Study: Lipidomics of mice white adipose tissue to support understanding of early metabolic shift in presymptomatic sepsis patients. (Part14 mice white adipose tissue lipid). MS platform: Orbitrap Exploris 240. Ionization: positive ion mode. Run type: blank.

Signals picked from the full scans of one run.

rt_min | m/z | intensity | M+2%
13.19 | 747.551 | 2.6e5 | -
13.19 | 731.537 | 2.5e5 | -
13.19 | 743.212 | 2.4e5 | -
13.20 | 752.559 | 4.7e5 | -
13.20 | 763.563 | 4.6e5 | -
13.20 | 758.057 | 4.4e5 | -
13.20 | 811.097 | 4.3e5 | -
13.20 | 526.431 | 4.1e5 | -
13.20 | 777.947 | 3.9e5 | -
13.20 | 777.071 | 3.4e5 | -
13.20 | 791.081 | 3.4e5 | -
13.20 | 908.238 | 3.2e5 | -
13.20 | 769.898 | 3.0e5 | -
13.20 | 778.324 | 2.9e5 | -
13.20 | 881.258 | 2.7e5 | -
13.20 | 881.058 | 2.7e5 | -
13.20 | 799.084 | 2.6e5 | -
13.20 | 955.703 | 2.6e5 | -
13.20 | 556.442 | 2.6e5 | -
13.20 | 774.901 | 2.5e5 | -
13.20 | 767.190 | 2.5e5 | -
13.21 | 1072.308 | 2.7e6 | 105
13.21 | 836.618 | 5.7e5 | -
13.21 | 787.078 | 5.1e5 | -
13.21 | 765.573 | 4.5e5 | -
13.21 | 842.619 | 4.2e5 | -
13.21 | 733.544 | 3.6e5 | -
13.21 | 782.076 | 3.5e5 | -
13.21 | 438.379 | 3.4e5 | -
13.21 | 720.872 | 3.2e5 | -
13.21 | 772.692 | 3.1e5 | -
13.21 | 1096.564 | 3.0e5 | -
13.21 | 810.969 | 2.9e5 | -
13.21 | 880.648 | 2.9e5 | -
13.21 | 765.186 | 2.8e5 | -
13.21 | 1082.552 | 2.7e5 | -
13.21 | 741.673 | 2.7e5 | -
13.21 | 980.724 | 2.6e5 | -
13.21 | 794.250 | 2.6e5 | -
13.21 | 880.857 | 2.4e5 | -
13.22 | 745.549 | 5.7e5 | -
13.22 | 818.101 | 5.5e5 | -
13.22 | 727.541 | 4.8e5 | -
13.22 | 805.342 | 4.4e5 | -
13.22 | 780.073 | 4.0e5 | -
13.22 | 730.540 | 4.0e5 | -
13.22 | 1111.322 | 3.8e5 | -
13.22 | 779.404 | 3.7e5 | -
13.22 | 798.260 | 3.5e5 | -
13.22 | 818.351 | 3.4e5 | -
13.22 | 792.705 | 3.3e5 | -
13.22 | 776.195 | 3.3e5 | -
13.22 | 512.416 | 3.0e5 | -
13.22 | 771.569 | 3.0e5 | -
13.22 | 922.682 | 2.9e5 | -
13.22 | 847.620 | 2.9e5 | -
13.22 | 1111.073 | 2.8e5 | -
13.22 | 716.524 | 2.8e5 | -
13.22 | 682.180 | 2.4e5 | -
13.23 | 825.606 | 5.1e5 | -
13.23 | 794.460 | 4.7e5 | -
13.23 | 839.993 | 4.5e5 | -
13.23 | 790.956 | 3.9e5 | -
13.23 | 849.626 | 3.8e5 | -
13.23 | 756.182 | 3.5e5 | -
13.23 | 701.525 | 3.2e5 | -
13.23 | 917.671 | 2.9e5 | -
13.23 | 782.240 | 2.8e5 | -
13.23 | 876.640 | 2.8e5 | -
13.23 | 820.102 | 2.8e5 | -
13.23 | 763.188 | 2.8e5 | -
13.23 | 726.534 | 2.7e5 | -
13.23 | 740.879 | 2.6e5 | -
13.23 | 809.217 | 2.5e5 | -
13.23 | 1097.313 | 2.5e5 | -
13.25 | 781.576 | 7.4e5 | -
13.25 | 812.473 | 6.0e5 | -
13.25 | 834.616 | 5.8e5 | -
13.25 | 795.961 | 5.0e5 | -
13.25 | 852.627 | 4.7e5 | -
13.25 | 800.088 | 4.3e5 | -
13.25 | 807.593 | 4.0e5 | -
13.25 | 720.535 | 3.4e5 | -
13.25 | 742.102 | 3.1e5 | -
13.25 | 760.226 | 2.9e5 | -
13.25 | 738.044 | 2.8e5 | -
13.25 | 756.057 | 2.8e5 | -
13.26 | 748.554 | 7.2e5 | -
13.26 | 801.467 | 6.1e5 | -
13.26 | 814.349 | 5.9e5 | -
13.26 | 789.081 | 5.6e5 | -
13.26 | 764.896 | 5.2e5 | -
13.26 | 788.957 | 5.1e5 | -
13.26 | 1125.832 | 5.0e5 | -
13.26 | 808.969 | 4.8e5 | -
13.26 | 794.585 | 4.8e5 | -
13.26 | 746.889 | 4.6e5 | -
13.26 | 743.547 | 4.2e5 | -
13.26 | 788.831 | 4.1e5 | -
13.26 | 811.215 | 3.6e5 | -
13.26 | 775.825 | 3.1e5 | -
13.26 | 814.723 | 3.0e5 | -
13.26 | 863.775 | 2.9e5 | -
13.26 | 768.816 | 2.8e5 | -
13.26 | 747.057 | 2.8e5 | -
13.26 | 734.048 | 2.8e5 | -
13.26 | 777.826 | 2.7e5 | -
13.26 | 533.280 | 2.5e5 | -
13.27 | 803.469 | 7.4e5 | -
13.27 | 805.592 | 7.3e5 | -
13.27 | 894.659 | 6.7e5 | -
13.27 | 756.564 | 6.3e5 | -
13.27 | 756.669 | 6.0e5 | -
13.27 | 816.100 | 5.8e5 | -
13.27 | 766.567 | 5.7e5 | -
13.27 | 808.846 | 5.6e5 | -
13.27 | 847.121 | 5.5e5 | -
13.27 | 624.237 | 5.4e5 | -
13.27 | 778.073 | 5.3e5 | -
13.27 | 809.094 | 5.1e5 | -
13.27 | 770.567 | 5.0e5 | -
13.27 | 768.567 | 4.6e5 | -
13.27 | 482.405 | 4.6e5 | -
13.27 | 806.970 | 4.4e5 | -
13.27 | 817.978 | 4.3e5 | -
13.27 | 871.640 | 4.2e5 | -
13.27 | 761.438 | 4.1e5 | -
13.27 | 834.364 | 4.0e5 | -
13.27 | 1096.812 | 3.9e5 | -
13.27 | 796.210 | 3.7e5 | -
13.27 | 766.453 | 3.7e5 | -
13.27 | 738.878 | 3.6e5 | -
13.27 | 893.659 | 3.3e5 | -
13.27 | 819.851 | 3.1e5 | -
13.27 | 772.070 | 3.1e5 | -
13.27 | 496.421 | 3.1e5 | -
13.27 | 869.140 | 2.9e5 | -
13.27 | 916.086 | 2.9e5 | -
13.27 | 452.395 | 2.9e5 | -
13.27 | 1140.847 | 2.8e5 | -
13.27 | 867.136 | 2.6e5 | -
13.27 | 754.432 | 2.6e5 | -
13.28 | 722.528 | 1.3e6 | -
13.28 | 767.898 | 7.8e5 | -
13.28 | 812.598 | 7.7e5 | -
13.28 | 836.240 | 7.6e5 | -
13.28 | 756.445 | 7.2e5 | -
13.28 | 810.597 | 6.3e5 | -
13.28 | 761.341 | 6.2e5 | -
13.28 | 823.225 | 6.0e5 | -
13.28 | 803.216 | 6.0e5 | -
13.28 | 796.086 | 5.9e5 | -
13.28 | 790.463 | 5.8e5 | -
13.28 | 848.999 | 5.7e5 | -
13.28 | 807.096 | 5.7e5 | -
13.28 | 816.224 | 5.4e5 | -
13.28 | 915.677 | 5.2e5 | -
13.28 | 835.990 | 5.2e5 | -
13.28 | 750.110 | 5.1e5 | -
13.28 | 792.331 | 5.1e5 | -
13.28 | 841.494 | 4.8e5 | -
13.28 | 751.665 | 4.7e5 | -
13.28 | 839.866 | 4.7e5 | -
13.28 | 797.713 | 4.7e5 | -
13.28 | 732.543 | 4.7e5 | -
13.28 | 797.964 | 4.6e5 | -
13.28 | 776.575 | 4.5e5 | -
13.28 | 795.838 | 4.4e5 | -
13.28 | 785.327 | 4.4e5 | -
13.28 | 790.703 | 4.4e5 | -
13.28 | 749.887 | 4.3e5 | -
13.28 | 841.617 | 4.3e5 | -
13.28 | 868.887 | 4.2e5 | -
13.28 | 878.647 | 4.2e5 | -
13.28 | 764.673 | 4.2e5 | -
13.28 | 905.661 | 4.1e5 | -
13.28 | 785.203 | 4.1e5 | -
13.28 | 786.578 | 4.1e5 | -
13.28 | 856.632 | 4.1e5 | -
13.28 | 965.711 | 3.9e5 | -
13.28 | 736.987 | 3.8e5 | -
13.28 | 915.881 | 3.7e5 | -
13.28 | 794.708 | 3.7e5 | -
13.28 | 806.845 | 3.4e5 | -
13.28 | 953.041 | 2.9e5 | -
13.28 | 540.447 | 2.8e5 | -
13.28 | 867.779 | 2.5e5 | -
13.28 | 884.361 | 2.5e5 | -
13.29 | 821.604 | 8.4e5 | -
13.29 | 772.569 | 8.3e5 | -
13.29 | 786.955 | 7.8e5 | -
13.29 | 823.478 | 7.6e5 | -
13.29 | 836.114 | 7.5e5 | -
13.29 | 825.231 | 7.0e5 | -
13.29 | 817.604 | 6.3e5 | -
13.29 | 823.606 | 6.2e5 | -
13.29 | 850.626 | 5.8e5 | -
13.29 | 848.873 | 5.8e5 | -
13.29 | 850.377 | 5.7e5 | -
13.29 | 1140.342 | 5.7e5 | -
13.29 | 799.713 | 5.4e5 | -
13.29 | 828.859 | 5.4e5 | -
13.29 | 854.128 | 5.3e5 | -
13.29 | 810.721 | 5.0e5 | -
13.29 | 797.837 | 5.0e5 | -
13.29 | 804.969 | 5.0e5 | -
13.29 | 834.237 | 4.9e5 | -
13.29 | 785.690 | 4.9e5 | -
13.29 | 865.634 | 4.8e5 | -
13.29 | 779.700 | 4.8e5 | -
13.29 | 771.233 | 4.7e5 | -
13.29 | 854.502 | 4.7e5 | -
13.29 | 827.109 | 4.4e5 | -
13.29 | 843.493 | 4.4e5 | -
13.29 | 1126.086 | 4.2e5 | -
13.29 | 829.108 | 4.2e5 | -
13.29 | 927.490 | 4.2e5 | -
13.29 | 859.880 | 4.2e5 | -
13.29 | 762.897 | 4.1e5 | -
13.29 | 798.087 | 4.0e5 | -
13.29 | 754.556 | 3.9e5 | -
13.29 | 843.121 | 3.9e5 | -
13.29 | 724.535 | 3.9e5 | -
13.29 | 763.118 | 3.9e5 | -
13.29 | 904.274 | 3.7e5 | -
13.29 | 819.977 | 3.7e5 | -
13.29 | 870.514 | 3.6e5 | -
13.29 | 992.737 | 3.6e5 | -
13.29 | 837.991 | 3.5e5 | -
13.29 | 1038.769 | 3.4e5 | -
13.29 | 821.107 | 3.1e5 | -
13.29 | 933.691 | 2.9e5 | -
13.29 | 753.221 | 2.6e5 | -
13.29 | 757.686 | 2.5e5 | -
13.30 | 803.590 | 8.5e5 | -
13.30 | 798.588 | 6.4e5 | -
13.30 | 756.558 | 6.3e5 | -
13.30 | 839.618 | 6.3e5 | -
13.30 | 792.583 | 6.0e5 | -
13.30 | 863.634 | 5.9e5 | -
13.30 | 772.787 | 5.9e5 | -
13.30 | 838.115 | 5.8e5 | -
13.30 | 825.356 | 5.3e5 | -
13.30 | 837.867 | 5.2e5 | -
13.30 | 812.223 | 5.1e5 | -
13.30 | 825.482 | 4.9e5 | -
13.30 | 819.725 | 4.8e5 | -
13.30 | 782.576 | 4.8e5 | -
13.30 | 790.833 | 4.8e5 | -
13.30 | 843.370 | 4.7e5 | -
13.30 | 799.463 | 4.7e5 | -
13.30 | 777.457 | 4.7e5 | -
13.30 | 812.349 | 4.7e5 | -
13.30 | 850.749 | 4.6e5 | -
13.30 | 890.653 | 4.5e5 | -
13.30 | 846.996 | 4.5e5 | -
13.30 | 735.542 | 4.3e5 | -
13.30 | 817.853 | 4.2e5 | -
13.30 | 816.600 | 4.2e5 | -
13.30 | 859.631 | 4.1e5 | -
13.30 | 787.359 | 4.1e5 | -
13.30 | 863.508 | 4.0e5 | -
13.30 | 852.500 | 4.0e5 | -
13.30 | 1155.106 | 4.0e5 | -
13.30 | 1154.853 | 3.8e5 | -
13.30 | 843.244 | 3.8e5 | -
13.30 | 766.941 | 3.7e5 | -
13.30 | 798.921 | 3.6e5 | -
13.30 | 758.225 | 3.6e5 | -
13.30 | 857.755 | 3.5e5 | -
13.30 | 810.846 | 3.5e5 | -
13.30 | 826.734 | 3.4e5 | -
13.30 | 1067.790 | 3.4e5 | -
13.30 | 816.483 | 3.3e5 | -
13.30 | 759.682 | 3.2e5 | -
13.30 | 936.689 | 3.1e5 | -
13.30 | 994.728 | 3.0e5 | -
13.30 | 1140.594 | 2.9e5 | -
13.30 | 898.162 | 2.8e5 | -
13.30 | 743.438 | 2.7e5 | -
13.30 | 850.503 | 2.4e5 | -
13.31 | 784.132 | 8.1e5 | -
13.31 | 759.564 | 7.4e5 | -
13.31 | 814.224 | 6.8e5 | -
13.31 | 780.686 | 6.8e5 | -
13.31 | 830.610 | 6.8e5 | -
13.31 | 788.581 | 6.4e5 | -
13.31 | 793.695 | 6.1e5 | -
13.31 | 800.256 | 6.1e5 | -
13.31 | 800.145 | 6.0e5 | -
13.31 | 832.113 | 5.9e5 | -
13.31 | 844.996 | 5.9e5 | -
13.31 | 861.632 | 5.9e5 | -
13.31 | 788.702 | 5.8e5 | -
13.31 | 769.569 | 5.6e5 | -
13.31 | 792.461 | 5.5e5 | -
13.31 | 786.830 | 5.5e5 | -
13.31 | 796.585 | 5.5e5 | -
13.31 | 826.982 | 5.4e5 | -
13.31 | 806.595 | 5.4e5 | -
13.31 | 766.009 | 5.4e5 | -
13.31 | 857.632 | 5.3e5 | -
13.31 | 764.341 | 5.3e5 | -
13.31 | 774.073 | 5.3e5 | -
13.31 | 852.377 | 5.2e5 | -
13.31 | 769.455 | 5.2e5 | -
13.31 | 856.129 | 5.1e5 | -
13.31 | 776.077 | 4.8e5 | -
13.31 | 776.243 | 4.7e5 | -
13.31 | 776.015 | 4.7e5 | -
13.31 | 784.955 | 4.7e5 | -
13.31 | 774.236 | 4.6e5 | -
13.31 | 892.659 | 4.4e5 | -
13.31 | 927.689 | 4.3e5 | -
13.31 | 739.552 | 4.3e5 | -
13.31 | 793.802 | 4.3e5 | -
13.31 | 749.998 | 4.1e5 | -
13.31 | 761.228 | 4.0e5 | -
13.31 | 823.356 | 4.0e5 | -
13.31 | 782.465 | 4.0e5 | -
13.31 | 870.764 | 4.0e5 | -
13.31 | 821.356 | 4.0e5 | -
13.31 | 787.133 | 3.9e5 | -
13.31 | 844.621 | 3.9e5 | -
13.31 | 940.402 | 3.9e5 | -
13.31 | 832.484 | 3.8e5 | -
13.31 | 786.706 | 3.8e5 | -
13.31 | 870.637 | 3.7e5 | -
13.31 | 203.086 | 3.7e5 | -
13.31 | 839.740 | 3.6e5 | -
13.31 | 865.260 | 3.6e5 | -
13.31 | 939.300 | 3.4e5 | -
13.31 | 859.754 | 3.3e5 | -
13.31 | 813.597 | 3.3e5 | -
13.31 | 783.203 | 3.2e5 | -
13.31 | 792.137 | 3.2e5 | -
13.31 | 892.537 | 3.1e5 | -
13.31 | 867.012 | 3.1e5 | -
13.31 | 774.197 | 3.1e5 | -
13.31 | 858.001 | 2.9e5 | -
13.31 | 758.003 | 2.8e5 | -
13.31 | 741.764 | 2.5e5 | -
13.32 | 202.078 | 1.4e6 | -
13.32 | 790.583 | 1.1e6 | -
13.32 | 782.244 | 7.9e5 | -
13.32 | 764.574 | 7.4e5 | -
13.32 | 801.701 | 6.6e5 | -
13.32 | 819.603 | 6.5e5 | -
13.32 | 805.095 | 6.3e5 | -
13.32 | 785.755 | 6.3e5 | -
13.32 | 785.581 | 6.1e5 | -
13.32 | 754.778 | 5.6e5 | -
13.32 | 748.441 | 5.6e5 | -
13.32 | 834.117 | 5.5e5 | -
13.32 | 761.450 | 5.5e5 | -
13.32 | 811.600 | 5.3e5 | -
13.32 | 772.680 | 5.2e5 | -
13.32 | 808.720 | 5.1e5 | -
13.32 | 868.639 | 5.0e5 | -
13.32 | 845.245 | 5.0e5 | -
13.32 | 764.452 | 4.9e5 | -
13.32 | 881.649 | 4.9e5 | -
13.32 | 828.734 | 4.9e5 | -
13.32 | 818.044 | 4.7e5 | -
13.32 | 763.007 | 4.6e5 | -
13.32 | 824.609 | 4.6e5 | -
13.32 | 767.065 | 4.4e5 | -
13.32 | 879.647 | 4.4e5 | -
13.32 | 865.137 | 4.2e5 | -
13.32 | 832.364 | 4.2e5 | -
13.32 | 798.475 | 4.0e5 | -
13.32 | 801.340 | 3.9e5 | -
13.32 | 766.121 | 3.8e5 | -
13.32 | 938.692 | 3.8e5 | -
13.32 | 861.386 | 3.7e5 | -
13.32 | 795.141 | 3.7e5 | -
13.32 | 777.237 | 3.7e5 | -
13.32 | 792.209 | 3.7e5 | -
13.32 | 875.649 | 3.6e5 | -
13.32 | 833.989 | 3.6e5 | -
13.32 | 767.788 | 3.5e5 | -
13.32 | 696.651 | 3.3e5 | -
13.32 | 832.235 | 3.3e5 | -
13.32 | 950.504 | 3.3e5 | -
13.32 | 855.880 | 3.0e5 | -
13.32 | 814.937 | 2.5e5 | -
13.32 | 735.433 | 2.5e5 | -
13.32 | 886.650 | 2.4e5 | -
13.33 | 801.589 | 7.2e5 | -
13.33 | 799.590 | 7.1e5 | -
13.33 | 803.092 | 6.4e5 | -
13.33 | 1183.873 | 5.7e5 | -
13.33 | 792.029 | 5.6e5 | -
13.33 | 765.900 | 5.5e5 | -
13.33 | 828.985 | 5.5e5 | -
13.33 | 808.476 | 5.3e5 | -
13.33 | 837.739 | 5.3e5 | -
13.33 | 844.868 | 5.3e5 | -
13.33 | 950.705 | 5.2e5 | -
13.33 | 815.600 | 5.2e5 | -
